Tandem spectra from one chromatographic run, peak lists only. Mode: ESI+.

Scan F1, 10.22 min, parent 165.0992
107.0593,5%
124.0859,100%
125.0780,11%
148.0854,21%

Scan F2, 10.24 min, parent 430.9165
80.9502,16%
90.9748,28%
118.0717,9%
123.0397,9%
158.9635,15%
169.0340,12%
226.9550,100%
243.9566,9%
318.8895,13%
387.2338,10%
428.2466,10%
428.3028,45%
428.3874,11%
429.2996,39%

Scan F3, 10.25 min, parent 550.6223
83.0844,6%
190.0197,8%
195.9723,7%
200.1235,6%
216.9171,8%
226.9531,17%
267.1328,7%
296.3370,9%
307.1156,7%
419.2107,7%
419.3116,6%
547.2903,6%
548.3317,7%
550.6275,100%

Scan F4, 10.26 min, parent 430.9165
90.9778,23%
158.9616,19%
169.1004,10%
179.0196,10%
180.0441,9%
226.9513,100%
243.0266,11%
279.1236,10%
295.8990,25%
297.1314,13%
428.3040,25%
429.2045,20%
429.2890,90%
429.3418,11%

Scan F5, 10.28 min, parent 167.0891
82.0237,4%
124.0869,100%
125.0828,11%
148.0850,5%

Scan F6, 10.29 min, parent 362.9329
90.9761,79%
108.9875,7%
123.0759,8%
158.9617,45%
186.0729,7%
209.0361,8%
226.9510,100%
237.1285,10%
258.8995,7%
259.0146,8%
291.1610,7%
297.1357,10%
361.1217,11%
361.1408,10%

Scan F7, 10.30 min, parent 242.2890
90.9792,100%
106.9524,18%
107.9698,45%
111.0777,16%
138.1009,16%
173.9907,15%
174.9375,18%
176.0789,15%
186.0912,21%
202.1345,21%
213.9782,23%
221.0704,24%
227.1064,15%
240.1475,17%

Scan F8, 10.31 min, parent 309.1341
81.0724,8%
97.0659,8%
123.0399,7%
164.0844,8%
172.9851,10%
195.9726,18%
196.9620,9%
210.7999,16%
253.1419,8%
269.0664,9%
270.2820,23%
307.1412,10%
307.2396,8%
309.1331,100%

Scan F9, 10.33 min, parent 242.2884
106.9514,6%
107.9671,12%
117.0705,5%
121.0631,3%
151.1022,5%
152.9659,4%
174.0302,5%
184.9753,4%
185.1062,4%
195.9627,10%
202.1026,3%
228.1095,3%
242.2849,100%

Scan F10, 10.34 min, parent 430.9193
90.9778,28%
152.9564,10%
158.9659,46%
163.0572,6%
226.9523,100%
236.2238,8%
260.0236,7%
278.1450,6%
282.8247,7%
361.1888,7%
428.3115,30%
428.4819,8%
429.2845,65%
429.4176,7%

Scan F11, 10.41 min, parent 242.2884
87.9748,4%
106.9521,4%
107.9655,3%
152.9630,4%
174.0042,5%
179.0900,4%
201.1090,3%
213.9828,3%
215.0719,4%
226.1282,4%
242.2855,100%

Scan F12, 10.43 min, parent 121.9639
82.0623,17%
105.0454,10%
121.9668,100%

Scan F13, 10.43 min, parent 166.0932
83.0596,5%
107.0587,7%
124.0867,100%
125.0822,21%
148.0901,10%

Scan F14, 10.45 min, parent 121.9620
82.0618,9%
103.9574,15%
121.9656,100%

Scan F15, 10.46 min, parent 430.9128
90.9759,29%
125.1007,7%
158.9651,32%
173.1402,6%
177.0522,6%
226.1438,6%
226.9522,100%
243.9488,6%
281.1607,8%
428.2501,8%
428.2905,15%
429.2145,16%
429.2818,29%
429.3178,19%

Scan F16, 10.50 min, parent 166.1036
124.0880,100%
125.0830,13%

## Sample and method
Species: Homo sapiens
Instrument: impact
Preparation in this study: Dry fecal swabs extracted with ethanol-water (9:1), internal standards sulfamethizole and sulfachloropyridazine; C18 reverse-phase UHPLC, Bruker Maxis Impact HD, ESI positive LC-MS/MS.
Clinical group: healthy
Extract: ethanol-water (9:1)
Time: day 6
Method: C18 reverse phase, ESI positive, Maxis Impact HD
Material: feces
Title: Malawi Legume Study
